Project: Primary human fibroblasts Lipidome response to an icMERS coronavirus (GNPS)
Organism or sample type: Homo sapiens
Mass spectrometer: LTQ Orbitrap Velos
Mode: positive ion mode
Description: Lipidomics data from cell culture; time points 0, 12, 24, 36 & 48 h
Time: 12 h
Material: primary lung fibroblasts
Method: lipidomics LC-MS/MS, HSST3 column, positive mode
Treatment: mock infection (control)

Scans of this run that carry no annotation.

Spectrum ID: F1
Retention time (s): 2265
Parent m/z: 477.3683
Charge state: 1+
#m/z	rel_int
255.181	7
389.409	9
403.393	11
417.318	10
418.276	6
419.309	12
421.357	17
435.290	5
459.493	100
460.325	39
$$$$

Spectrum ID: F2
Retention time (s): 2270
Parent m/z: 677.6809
#m/z	rel_int
339.415	100
340.390	50
617.586	6
618.479	3
619.510	3
621.514	3
659.624	12
660.663	6
661.635	12
$$$$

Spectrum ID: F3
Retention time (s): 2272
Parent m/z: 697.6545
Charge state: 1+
#m/z	rel_int
552.822	27
580.818	20
599.505	86
600.659	26
612.679	36
637.570	34
638.580	44
653.421	21
679.518	100
680.465	83
$$$$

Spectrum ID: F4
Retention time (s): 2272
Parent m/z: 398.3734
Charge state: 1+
#m/z	rel_int
128.065	14
268.220	6
299.219	36
338.328	69
339.249	9
340.289	6
356.397	6
366.410	11
380.388	100
381.295	64
$$$$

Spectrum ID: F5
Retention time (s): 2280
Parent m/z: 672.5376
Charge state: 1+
#m/z	rel_int
363.265	4
475.411	43
476.392	5
500.429	4
501.440	6
560.486	100
561.467	7
612.604	24
613.601	5
655.499	5
$$$$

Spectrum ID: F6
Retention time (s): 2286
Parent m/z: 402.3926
#m/z	rel_int
97.014	17
111.153	6
115.018	100
125.156	7
163.108	8
283.222	20
331.372	8
367.254	10
384.267	38
385.235	94
$$$$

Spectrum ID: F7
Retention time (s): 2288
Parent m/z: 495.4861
#m/z	rel_int
407.388	7
421.229	7
435.376	25
436.417	16
437.274	15
439.421	16
451.534	6
459.544	13
477.396	100
478.508	55
$$$$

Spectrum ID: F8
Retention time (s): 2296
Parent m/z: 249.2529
#m/z	rel_int
118.089	23
132.134	100
231.131	11
$$$$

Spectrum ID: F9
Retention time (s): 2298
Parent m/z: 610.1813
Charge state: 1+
#m/z	rel_int
149.045	18
221.084	25
239.095	18
281.051	13
285.010	28
299.062	24
355.070	100
400.985	12
415.037	10
418.996	8
$$$$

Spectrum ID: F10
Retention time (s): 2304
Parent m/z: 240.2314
#m/z	rel_int
126.059	3
133.118	3
136.173	3
156.131	7
180.159	16
181.169	100
181.898	9
210.225	3
222.274	36
223.165	26
$$$$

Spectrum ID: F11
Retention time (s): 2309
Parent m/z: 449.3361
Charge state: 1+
#m/z	rel_int
335.328	6
389.446	15
391.367	9
393.356	6
406.075	5
413.458	6
419.497	10
431.397	100
432.400	16
433.251	17
$$$$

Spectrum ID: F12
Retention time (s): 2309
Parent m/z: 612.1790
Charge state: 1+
#m/z	rel_int
149.045	22
221.084	27
239.095	17
285.010	26
287.007	21
299.062	21
301.059	16
355.070	63
356.071	38
357.068	100
$$$$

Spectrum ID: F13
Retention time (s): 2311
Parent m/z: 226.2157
#m/z	rel_int
86.121	49
123.123	10
136.172	13
141.140	22
150.102	39
155.177	12
166.042	100
180.210	15
208.196	81
209.180	37
$$$$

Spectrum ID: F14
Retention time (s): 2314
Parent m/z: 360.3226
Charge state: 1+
#m/z	rel_int
154.970	9
175.125	31
191.197	8
198.988	7
272.303	7
305.181	70
325.184	29
342.342	100
343.242	89
344.008	7
$$$$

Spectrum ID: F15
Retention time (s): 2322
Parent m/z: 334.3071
#m/z	rel_int
137.123	9
155.123	9
165.086	10
169.161	12
207.191	11
250.099	10
267.155	9
275.306	8
316.382	100
317.259	82
$$$$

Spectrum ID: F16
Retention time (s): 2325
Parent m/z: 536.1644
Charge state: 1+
#m/z	rel_int
149.045	49
167.056	15
221.084	10
223.064	9
281.051	58
299.062	100
341.018	8
344.976	20
359.029	16
415.037	44
$$$$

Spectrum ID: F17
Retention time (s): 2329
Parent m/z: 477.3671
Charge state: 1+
#m/z	rel_int
209.164	9
415.457	9
417.383	12
419.356	11
421.197	22
431.495	7
441.442	14
458.769	12
459.441	100
460.325	53
$$$$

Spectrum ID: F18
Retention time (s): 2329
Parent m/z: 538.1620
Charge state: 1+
#m/z	rel_int
149.045	78
167.055	23
281.051	48
283.049	57
299.062	87
300.063	39
301.059	100
346.974	29
361.026	22
417.035	79
$$$$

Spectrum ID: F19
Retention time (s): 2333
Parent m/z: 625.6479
#m/z	rel_int
312.372	58
313.345	100
314.326	57
565.363	3
569.431	5
607.568	11
608.524	5
$$$$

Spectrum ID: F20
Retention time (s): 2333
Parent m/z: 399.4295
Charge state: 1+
#m/z	rel_int
101.060	56
111.044	100
129.055	70
143.010	13
147.065	12
199.073	81
213.055	17
231.174	39
267.120	21
381.390	37
$$$$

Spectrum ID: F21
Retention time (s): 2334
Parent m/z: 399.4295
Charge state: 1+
#m/z	rel_int
129.022	14
199.054	11
231.168	17
255.189	100
273.221	30
299.167	82
311.316	5
339.328	8
381.347	38
382.392	10
$$$$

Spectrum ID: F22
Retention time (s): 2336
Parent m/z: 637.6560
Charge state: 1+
#m/z	rel_int
326.360	100
327.142	5
579.247	4
581.326	24
582.469	3
619.558	7
629.347	3
$$$$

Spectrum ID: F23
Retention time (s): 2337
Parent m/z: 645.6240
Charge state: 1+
#m/z	rel_int
334.318	100
533.552	7
559.660	4
569.542	3
585.577	6
587.548	5
598.654	5
609.631	3
627.496	13
628.461	12
$$$$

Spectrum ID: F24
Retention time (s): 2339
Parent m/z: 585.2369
#m/z	rel_int
211.129	21
339.932	17
371.202	3
566.630	8
567.641	37
568.298	100
$$$$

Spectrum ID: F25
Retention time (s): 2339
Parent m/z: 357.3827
#m/z	rel_int
209.080	3
268.996	10
285.010	23
286.011	17
287.007	100
288.007	9
$$$$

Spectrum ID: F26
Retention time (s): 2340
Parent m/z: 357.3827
#m/z	rel_int
115.062	18
245.190	37
267.097	28
268.020	24
269.032	90
270.009	24
301.310	12
312.345	100
339.377	66
340.247	19
$$$$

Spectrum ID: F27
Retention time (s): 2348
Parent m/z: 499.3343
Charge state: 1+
#m/z	rel_int
387.208	13
443.271	100
499.334	15
$$$$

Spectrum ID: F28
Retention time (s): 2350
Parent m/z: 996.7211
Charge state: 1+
#m/z	rel_int
227.172	75
255.200	100
359.306	4
515.476	4
531.477	3
559.515	3
979.729	29
$$$$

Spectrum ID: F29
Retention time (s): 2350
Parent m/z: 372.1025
#m/z	rel_int
266.996	3
268.000	8
283.264	10
285.010	48
286.010	100
299.064	5
300.060	4
353.362	20
354.364	15
356.071	84
$$$$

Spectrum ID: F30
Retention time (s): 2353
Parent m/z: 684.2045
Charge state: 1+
#m/z	rel_int
149.045	29
221.084	30
225.043	27
239.095	20
285.010	19
299.062	17
341.018	51
355.070	60
359.029	100
429.089	34
$$$$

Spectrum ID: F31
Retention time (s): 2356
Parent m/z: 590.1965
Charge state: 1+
#m/z	rel_int
447.309	5
501.612	5
505.454	6
529.553	8
530.596	8
532.431	8
555.358	6
571.717	25
572.611	24
573.517	100
$$$$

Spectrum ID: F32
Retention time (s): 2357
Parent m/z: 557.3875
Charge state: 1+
#m/z	rel_int
471.986	16
483.427	12
497.239	28
499.431	21
501.439	94
521.396	14
525.487	19
539.371	100
540.489	49
549.036	17
$$$$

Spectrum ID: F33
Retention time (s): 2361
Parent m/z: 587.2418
#m/z	rel_int
211.095	20
212.252	4
213.148	5
341.274	5
341.974	12
455.356	3
527.457	4
568.359	9
569.636	41
570.273	100
$$$$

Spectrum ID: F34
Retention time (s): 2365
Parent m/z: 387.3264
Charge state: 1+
#m/z	rel_int
173.058	7
201.079	100
201.884	3
219.119	7
243.158	3
331.227	15
369.326	13
370.349	5
$$$$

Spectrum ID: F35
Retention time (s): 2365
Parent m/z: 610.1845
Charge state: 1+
#m/z	rel_int
149.045	16
221.084	25
239.095	16
281.051	12
285.010	29
299.062	21
355.070	100
400.985	10
415.037	10
418.995	7
$$$$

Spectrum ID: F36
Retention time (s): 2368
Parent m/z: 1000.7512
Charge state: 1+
#m/z	rel_int
227.201	93
255.232	100
$$$$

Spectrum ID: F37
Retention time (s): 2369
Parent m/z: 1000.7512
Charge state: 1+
#m/z	rel_int
227.182	60
255.218	100
256.013	4
387.448	9
915.781	11
983.272	5
983.905	16
$$$$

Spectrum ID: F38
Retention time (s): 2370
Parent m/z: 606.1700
#m/z	rel_int
265.243	33
266.241	20
532.455	15
545.606	21
546.434	16
547.571	13
548.367	11
587.572	55
588.598	100
589.650	15
$$$$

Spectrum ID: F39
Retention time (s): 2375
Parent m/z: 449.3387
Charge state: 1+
#m/z	rel_int
165.186	15
183.103	8
309.306	4
389.423	8
391.382	7
393.217	6
403.396	6
431.446	100
432.308	16
433.231	18
$$$$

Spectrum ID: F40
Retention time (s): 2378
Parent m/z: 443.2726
#m/z	rel_int
358.300	4
383.255	5
387.248	100
388.326	4
425.342	16
426.306	7
$$$$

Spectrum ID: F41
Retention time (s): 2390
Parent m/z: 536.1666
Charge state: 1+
#m/z	rel_int
149.045	47
167.056	15
221.085	10
223.064	11
281.052	58
299.062	100
341.018	8
344.977	20
359.029	16
415.037	43
$$$$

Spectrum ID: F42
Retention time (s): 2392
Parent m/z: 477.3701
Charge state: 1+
#m/z	rel_int
375.401	7
403.398	13
417.459	11
419.271	8
421.444	7
431.452	7
442.331	6
458.667	15
459.455	100
460.360	42
$$$$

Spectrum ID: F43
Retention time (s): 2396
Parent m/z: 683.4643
#m/z	rel_int
341.104	15
355.126	19
429.149	100
502.663	6
552.775	16
623.420	8
624.627	23
625.641	8
665.389	22
666.379	26
$$$$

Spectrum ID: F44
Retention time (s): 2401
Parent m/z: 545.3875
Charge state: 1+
#m/z	rel_int
415.368	14
457.461	11
469.417	13
471.401	16
487.370	23
489.456	37
500.541	18
526.590	8
527.419	100
528.415	40
$$$$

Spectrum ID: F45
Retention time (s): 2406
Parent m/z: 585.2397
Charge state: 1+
#m/z	rel_int
211.133	37
339.965	22
371.318	7
525.379	7
527.509	11
552.498	13
553.483	10
566.609	13
567.650	95
568.323	100
$$$$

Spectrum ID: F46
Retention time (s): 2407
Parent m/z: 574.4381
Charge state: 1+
#m/z	rel_int
432.476	24
461.455	21
487.284	65
514.441	30
515.595	21
539.462	22
542.591	18
555.520	21
556.592	100
557.510	92
$$$$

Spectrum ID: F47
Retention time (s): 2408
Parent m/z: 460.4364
#m/z	rel_int
113.061	24
131.027	100
339.302	8
383.328	10
400.372	42
402.316	9
404.335	20
415.316	10
442.379	50
443.286	46
$$$$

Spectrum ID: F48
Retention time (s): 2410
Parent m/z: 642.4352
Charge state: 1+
#m/z	rel_int
501.468	8
519.514	27
557.291	4
607.600	3
624.509	15
625.507	100
$$$$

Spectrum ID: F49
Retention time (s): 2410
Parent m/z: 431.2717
#m/z	rel_int
98.984	100
149.045	3
208.953	13
210.950	6
263.084	3
319.146	25
343.016	4
361.027	10
375.209	58
$$$$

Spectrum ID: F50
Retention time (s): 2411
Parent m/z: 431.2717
#m/z	rel_int
209.024	4
318.966	17
320.943	37
343.094	15
375.257	100
413.349	9
$$$$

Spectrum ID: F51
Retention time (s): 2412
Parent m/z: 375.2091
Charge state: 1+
#m/z	rel_int
263.091	5
319.155	100
320.148	5
357.330	9
359.193	12
$$$$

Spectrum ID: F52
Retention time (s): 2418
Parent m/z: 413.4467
#m/z	rel_int
95.086	5
101.060	8
111.044	12
129.055	9
171.006	12
189.016	29
301.142	100
302.145	10
395.333	6
395.384	5
$$$$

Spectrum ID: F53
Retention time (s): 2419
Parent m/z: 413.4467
#m/z	rel_int
255.289	32
269.178	35
287.312	15
301.163	56
353.310	26
355.301	13
366.431	35
377.200	16
395.289	100
396.324	20
$$$$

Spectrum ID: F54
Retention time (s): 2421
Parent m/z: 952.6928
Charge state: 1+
#m/z	rel_int
227.200	68
255.189	100
256.022	4
487.366	4
515.460	4
559.419	4
934.769	4
935.722	23
$$$$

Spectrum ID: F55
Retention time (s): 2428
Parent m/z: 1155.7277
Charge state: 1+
#m/z	rel_int
286.863	30
725.073	36
833.792	47
848.890	44
989.843	42
1052.653	29
1061.509	52
1079.865	35
1132.601	45
1137.896	100
$$$$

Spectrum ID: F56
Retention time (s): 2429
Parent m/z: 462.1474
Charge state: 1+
#m/z	rel_int
95.086	39
97.101	39
109.102	93
111.080	64
123.081	44
123.117	59
136.075	44
341.017	51
359.029	100
444.376	41
$$$$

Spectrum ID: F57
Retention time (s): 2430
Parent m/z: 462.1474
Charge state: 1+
#m/z	rel_int
402.355	3
443.515	6
445.099	100
$$$$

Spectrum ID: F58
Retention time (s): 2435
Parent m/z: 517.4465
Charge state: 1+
#m/z	rel_int
363.365	15
405.353	100
445.528	4
499.416	5
502.557	13
$$$$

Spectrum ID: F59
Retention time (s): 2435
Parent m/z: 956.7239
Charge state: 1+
#m/z	rel_int
227.201	94
255.232	100
$$$$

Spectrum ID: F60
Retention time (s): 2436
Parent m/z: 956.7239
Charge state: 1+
#m/z	rel_int
227.158	62
228.065	4
255.204	100
256.250	3
299.285	3
387.290	3
696.596	6
938.436	4
939.754	13
$$$$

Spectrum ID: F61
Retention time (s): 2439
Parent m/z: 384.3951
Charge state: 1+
#m/z	rel_int
258.298	4
286.354	5
310.362	51
321.295	9
324.277	15
325.285	8
342.392	5
364.439	5
366.328	100
367.283	45
$$$$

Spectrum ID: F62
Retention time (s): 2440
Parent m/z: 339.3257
#m/z	rel_int
95.086	85
97.101	59
109.101	70
111.117	39
123.117	51
137.133	30
151.148	11
249.258	23
267.269	100
339.322	72
$$$$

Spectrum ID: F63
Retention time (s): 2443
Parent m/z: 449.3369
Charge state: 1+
#m/z	rel_int
165.149	5
361.354	4
373.424	5
389.400	16
392.433	6
393.343	14
407.314	6
413.417	7
431.487	100
432.900	36
$$$$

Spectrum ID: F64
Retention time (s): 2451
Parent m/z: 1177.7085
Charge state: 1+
#m/z	rel_int
723.558	4
724.562	4
884.608	14
885.611	43
886.614	100
1133.720	13
$$$$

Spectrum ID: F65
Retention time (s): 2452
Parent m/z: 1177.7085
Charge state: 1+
#m/z	rel_int
884.829	17
885.742	44
886.710	100
1159.905	6
$$$$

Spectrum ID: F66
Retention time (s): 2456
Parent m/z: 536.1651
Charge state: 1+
#m/z	rel_int
149.045	50
167.056	16
221.084	10
223.064	10
281.052	57
299.062	100
341.018	7
344.977	20
359.029	16
415.037	44
$$$$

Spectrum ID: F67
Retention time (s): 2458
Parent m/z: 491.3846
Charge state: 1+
#m/z	rel_int
378.440	5
379.342	5
403.246	5
431.368	20
433.364	18
435.364	15
445.501	6
473.419	100
474.469	11
483.202	5
$$$$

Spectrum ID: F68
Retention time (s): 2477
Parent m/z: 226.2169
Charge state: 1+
#m/z	rel_int
100.071	25
141.152	19
150.196	21
166.169	39
167.135	100
168.131	5
182.127	4
190.103	10
208.227	23
209.176	27
$$$$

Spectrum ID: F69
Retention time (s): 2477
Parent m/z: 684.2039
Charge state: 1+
#m/z	rel_int
149.045	25
221.084	31
225.043	27
264.269	37
265.272	28
285.010	22
341.018	48
355.070	57
359.029	100
429.089	36
$$$$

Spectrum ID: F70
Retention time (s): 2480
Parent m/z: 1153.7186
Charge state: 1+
#m/z	rel_int
310.295	39
375.970	30
834.855	54
844.853	59
927.768	52
945.715	42
1055.964	39
1077.887	32
1093.884	71
1135.929	100
$$$$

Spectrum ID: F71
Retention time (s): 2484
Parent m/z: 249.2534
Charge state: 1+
#m/z	rel_int
118.083	31
132.086	100
231.188	7
$$$$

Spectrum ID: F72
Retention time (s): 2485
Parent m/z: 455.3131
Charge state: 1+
#m/z	rel_int
315.233	20
329.257	20
371.227	15
395.243	30
397.367	16
413.497	31
423.472	18
436.798	22
437.424	100
438.428	29
$$$$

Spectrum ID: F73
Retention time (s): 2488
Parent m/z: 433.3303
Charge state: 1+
#m/z	rel_int
85.070	33
127.066	73
141.028	85
275.057	100
289.125	81
293.139	48
307.161	49
320.886	48
322.888	47
415.333	29
$$$$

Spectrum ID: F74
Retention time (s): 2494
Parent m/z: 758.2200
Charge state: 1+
#m/z	rel_int
149.045	24
184.073	100
221.084	14
225.043	11
281.051	22
299.062	39
341.018	14
355.070	15
359.029	30
415.037	20
$$$$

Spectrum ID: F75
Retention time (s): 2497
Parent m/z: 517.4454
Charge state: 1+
#m/z	rel_int
363.367	16
405.346	100
445.458	5
499.444	3
502.472	14
$$$$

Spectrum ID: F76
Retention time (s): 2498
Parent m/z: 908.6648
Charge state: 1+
#m/z	rel_int
227.146	70
255.175	100
255.796	5
515.457	3
890.621	4
891.710	27
$$$$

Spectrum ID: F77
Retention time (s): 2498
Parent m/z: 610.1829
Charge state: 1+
#m/z	rel_int
149.045	20
221.084	28
239.095	18
281.051	13
285.010	38
299.062	24
355.070	100
400.985	12
415.037	9
418.995	9
$$$$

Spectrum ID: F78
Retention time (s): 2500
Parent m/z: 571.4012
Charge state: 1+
#m/z	rel_int
368.334	25
369.401	99
370.382	100
371.418	25
511.139	37
515.404	20
552.605	22
553.541	98
554.535	43
562.900	48
$$$$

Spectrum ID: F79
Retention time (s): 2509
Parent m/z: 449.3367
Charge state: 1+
#m/z	rel_int
291.252	5
361.334	5
375.340	6
389.290	9
391.229	15
393.305	15
413.341	7
431.353	100
432.436	16
433.112	16
$$$$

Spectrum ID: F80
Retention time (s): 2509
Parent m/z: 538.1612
#m/z	rel_int
149.045	79
151.042	22
167.055	26
281.051	44
283.048	52
299.062	85
300.063	33
301.059	100
346.974	40
417.035	55
$$$$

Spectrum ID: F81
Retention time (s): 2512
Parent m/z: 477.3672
#m/z	rel_int
357.150	7
379.424	6
401.337	7
403.189	9
417.366	7
419.449	17
421.389	16
441.515	7
459.440	100
460.362	43
$$$$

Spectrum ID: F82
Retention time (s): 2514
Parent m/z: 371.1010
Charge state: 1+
#m/z	rel_int
267.000	12
282.316	21
283.319	6
285.010	100
299.063	7
300.326	61
301.330	14
310.348	5
352.391	7
355.070	58
$$$$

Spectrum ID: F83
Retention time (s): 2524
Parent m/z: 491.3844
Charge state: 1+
#m/z	rel_int
403.362	10
407.123	6
431.403	24
433.466	13
434.698	11
447.506	7
455.530	12
473.458	100
474.421	12
483.050	8
$$$$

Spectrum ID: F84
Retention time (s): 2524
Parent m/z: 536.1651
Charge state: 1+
#m/z	rel_int
149.045	49
167.056	15
221.084	10
223.064	10
281.051	58
299.062	100
341.018	8
344.977	20
359.029	17
415.037	44
$$$$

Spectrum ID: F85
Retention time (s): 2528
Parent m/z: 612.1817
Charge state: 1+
#m/z	rel_int
149.045	22
221.084	29
239.095	19
285.010	25
287.007	21
299.062	18
301.059	15
355.070	63
356.071	36
357.068	100
$$$$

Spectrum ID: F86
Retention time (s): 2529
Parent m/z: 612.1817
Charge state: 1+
#m/z	rel_int
221.018	4
283.156	5
325.304	8
355.128	58
356.107	35
357.084	100
373.173	7
579.217	9
594.443	6
595.387	12
$$$$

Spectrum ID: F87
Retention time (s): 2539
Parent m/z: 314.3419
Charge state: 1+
#m/z	rel_int
296.378	100
297.257	5
$$$$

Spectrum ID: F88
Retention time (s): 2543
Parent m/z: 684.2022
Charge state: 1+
#m/z	rel_int
149.045	46
167.055	15
221.084	35
225.043	42
239.095	23
285.010	36
299.062	20
341.018	44
355.070	23
359.029	100
$$$$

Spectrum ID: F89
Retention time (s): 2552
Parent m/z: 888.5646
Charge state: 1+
#m/z	rel_int
227.105	24
255.218	36
309.385	25
511.394	19
801.592	38
803.595	20
829.687	22
844.122	28
870.798	100
879.958	28
$$$$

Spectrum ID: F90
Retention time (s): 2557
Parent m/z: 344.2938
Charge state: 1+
#m/z	rel_int
244.189	6
280.210	6
284.323	10
286.327	4
308.358	9
309.296	6
325.746	10
327.289	100
$$$$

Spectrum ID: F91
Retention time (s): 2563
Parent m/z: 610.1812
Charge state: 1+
#m/z	rel_int
149.045	15
221.084	23
239.095	14
281.051	11
285.010	27
299.062	22
355.070	100
400.985	10
415.037	10
418.995	7
$$$$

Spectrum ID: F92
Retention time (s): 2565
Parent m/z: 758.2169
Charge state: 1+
#m/z	rel_int
149.045	25
184.073	100
221.084	13
225.043	12
281.051	25
299.062	43
341.018	15
355.070	19
359.029	33
415.037	23
$$$$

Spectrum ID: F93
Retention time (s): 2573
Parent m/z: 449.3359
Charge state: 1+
#m/z	rel_int
123.088	8
233.234	4
361.334	4
375.341	4
389.342	9
393.354	8
413.426	8
431.425	100
432.436	12
433.179	8
$$$$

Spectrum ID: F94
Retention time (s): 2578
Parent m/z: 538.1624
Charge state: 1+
#m/z	rel_int
149.045	99
151.042	26
167.055	32
281.051	45
283.048	53
299.062	84
300.062	42
301.059	100
346.974	48
417.035	25
$$$$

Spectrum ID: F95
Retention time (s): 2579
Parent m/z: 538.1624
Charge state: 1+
#m/z	rel_int
281.018	8
283.046	9
505.122	35
519.632	5
521.114	100
$$$$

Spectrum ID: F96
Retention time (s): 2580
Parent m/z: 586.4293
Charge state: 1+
#m/z	rel_int
468.744	12
501.294	18
505.768	11
526.647	25
528.379	12
530.485	12
544.502	12
550.453	11
568.614	100
569.413	90
$$$$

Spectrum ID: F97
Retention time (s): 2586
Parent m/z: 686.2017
#m/z	rel_int
149.045	62
184.073	38
225.043	39
341.018	50
343.015	48
355.070	43
357.067	51
359.028	86
360.029	48
361.026	100
$$$$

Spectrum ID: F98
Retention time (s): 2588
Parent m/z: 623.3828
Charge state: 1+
#m/z	rel_int
399.136	13
455.198	73
511.261	100
567.323	19
$$$$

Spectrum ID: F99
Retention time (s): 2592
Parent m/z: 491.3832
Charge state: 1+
#m/z	rel_int
403.247	7
417.428	9
431.349	33
432.252	6
433.478	10
434.532	10
445.544	8
455.709	15
473.412	100
474.353	16
$$$$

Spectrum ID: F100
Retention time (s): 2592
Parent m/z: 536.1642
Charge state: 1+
#m/z	rel_int
149.045	49
167.055	16
221.084	10
223.064	9
281.051	57
299.062	100
341.018	8
344.976	21
359.029	17
415.037	45
$$$$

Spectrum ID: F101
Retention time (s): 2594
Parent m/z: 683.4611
#m/z	rel_int
341.070	10
355.141	29
429.104	100
552.588	47
558.690	8
609.632	14
623.579	27
624.642	11
665.497	56
666.603	15
$$$$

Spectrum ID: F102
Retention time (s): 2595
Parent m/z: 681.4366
#m/z	rel_int
556.544	25
557.539	100
569.780	31
621.483	72
623.540	56
625.453	28
662.798	23
663.603	98
664.609	38
669.627	21
$$$$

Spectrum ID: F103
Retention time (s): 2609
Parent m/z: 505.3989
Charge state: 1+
#m/z	rel_int
281.167	7
283.225	8
407.324	6
431.471	7
445.516	7
447.388	12
459.557	10
487.506	100
488.537	14
497.118	14
$$$$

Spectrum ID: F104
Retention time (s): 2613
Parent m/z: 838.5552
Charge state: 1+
#m/z	rel_int
652.636	5
653.691	100
751.738	7
753.500	9
778.578	9
779.646	30
780.621	7
806.877	5
820.667	14
821.703	8
$$$$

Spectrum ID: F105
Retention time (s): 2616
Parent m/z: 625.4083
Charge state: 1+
#m/z	rel_int
251.043	10
341.226	8
411.399	7
503.468	6
515.458	28
517.365	36
533.385	42
568.532	6
569.359	21
607.454	100
$$$$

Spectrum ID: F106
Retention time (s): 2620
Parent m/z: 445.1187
#m/z	rel_int
132.065	45
139.127	6
189.094	10
289.199	5
307.177	7
314.364	69
340.990	5
389.377	6
427.422	9
429.121	100
$$$$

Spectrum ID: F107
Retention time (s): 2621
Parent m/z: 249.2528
#m/z	rel_int
118.104	25
132.091	100
231.143	16
$$$$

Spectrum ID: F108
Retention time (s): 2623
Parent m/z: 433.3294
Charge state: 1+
#m/z	rel_int
85.079	16
127.066	36
141.095	47
149.015	16
275.131	93
289.124	100
293.140	14
320.953	47
322.997	29
415.234	17
$$$$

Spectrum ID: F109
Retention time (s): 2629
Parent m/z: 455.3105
#m/z	rel_int
195.235	9
209.182	12
315.297	17
371.308	17
381.421	11
382.463	14
395.390	43
399.273	26
411.222	15
437.438	100
$$$$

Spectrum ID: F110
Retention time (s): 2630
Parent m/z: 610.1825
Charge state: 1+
#m/z	rel_int
149.045	16
221.084	24
239.095	16
281.051	13
285.010	28
299.062	22
355.070	100
400.985	10
415.037	11
418.995	8
$$$$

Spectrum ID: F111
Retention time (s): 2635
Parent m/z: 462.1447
#m/z	rel_int
443.437	10
445.191	100
$$$$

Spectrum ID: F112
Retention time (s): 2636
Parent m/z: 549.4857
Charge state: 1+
#m/z	rel_int
237.213	5
437.299	8
489.467	6
491.481	3
492.602	4
493.387	100
494.418	4
531.499	20
532.509	5
541.200	6
$$$$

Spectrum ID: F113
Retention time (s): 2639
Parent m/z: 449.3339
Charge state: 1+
#m/z	rel_int
141.056	12
290.287	15
291.252	11
307.358	10
308.190	17
309.245	25
391.434	21
431.418	100
432.433	14
433.212	9
$$$$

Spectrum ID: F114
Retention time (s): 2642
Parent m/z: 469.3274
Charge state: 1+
#m/z	rel_int
329.172	100
330.245	10
355.161	11
385.316	13
409.271	37
411.413	11
450.666	12
451.395	59
452.444	41
461.133	14
$$$$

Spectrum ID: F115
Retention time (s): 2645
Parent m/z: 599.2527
#m/z	rel_int
339.316	12
340.118	11
539.490	6
541.427	8
543.521	14
563.230	6
580.747	18
582.028	100
590.395	6
591.174	6
$$$$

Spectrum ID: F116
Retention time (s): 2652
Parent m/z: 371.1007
#m/z	rel_int
114.128	10
171.113	15
266.997	7
282.316	30
285.010	78
296.331	13
300.326	100
301.329	21
352.392	16
355.070	24
$$$$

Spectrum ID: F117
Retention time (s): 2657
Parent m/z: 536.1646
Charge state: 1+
#m/z	rel_int
149.045	50
167.055	16
221.084	10
223.063	9
281.051	57
299.062	100
341.018	8
344.976	19
359.029	18
415.037	43
$$$$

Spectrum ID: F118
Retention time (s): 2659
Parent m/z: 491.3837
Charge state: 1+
#m/z	rel_int
123.107	6
271.222	7
391.450	8
403.414	4
431.429	17
433.417	10
434.516	11
435.479	6
473.459	100
474.443	10
$$$$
